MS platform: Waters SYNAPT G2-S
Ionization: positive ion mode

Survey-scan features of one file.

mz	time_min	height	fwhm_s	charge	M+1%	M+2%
177.102	12.09	2.1e2	28	-	-	-
702.953	12.09	2.0e2	24	-	-	-
467.204	12.14	1.2e3	24	-	-	-
375.208	12.14	4.2e2	35	-	-	-
203.130	12.14	3.8e2	116	-	-	-
452.831	12.14	3.6e2	131	-	-	-
303.105	12.14	3.5e2	44	-	-	-
305.153	12.14	3.1e2	39	-	-	-
163.087	12.14	2.9e2	36	-	-	-
191.118	12.14	2.9e2	44	-	-	-
182.190	12.14	2.2e2	20	-	-	-
366.142	12.22	4.3e2	31	-	-	-
151.087	12.22	3.5e2	195	-	-	-
111.067	12.22	3.1e2	24	-	-	-
329.156	12.22	2.4e2	80	-	-	-
179.129	12.28	3.0e2	39	-	-	-
189.052	12.28	2.6e2	87	-	-	-
168.140	12.28	2.2e2	36	-	-	-
217.133	12.28	1.7e2	28	-	-	-
139.123	12.34	4.0e2	223	-	-	-
640.819	12.34	2.9e2	28	-	-	-
138.056	12.34	2.7e2	31	-	-	-
308.207	12.34	2.3e2	35	-	-	-
205.145	12.34	2.1e2	63	-	-	-
103.076	12.41	4.7e2	87	-	-	-
430.247	12.41	4.3e2	31	-	-	-
333.152	12.41	3.9e2	219	-	-	-
255.119	12.41	3.3e2	51	-	-	-
171.063	12.41	2.7e2	24	-	-	-
283.223	12.41	2.3e2	36	-	-	-
220.117	12.41	2.2e2	41	-	-	-
184.133	12.41	1.8e2	31	-	-	-
387.136	12.47	7.0e2	43	1	25	-
150.129	12.47	4.6e2	49	-	-	-
231.124	12.47	3.6e2	21	-	-	-
204.112	12.47	2.8e2	59	-	-	-
376.218	12.47	2.7e2	60	-	-	-
421.145	12.47	2.7e2	63	-	-	-
350.253	12.47	2.5e2	71	-	-	-
206.128	12.47	2.3e2	49	-	-	-
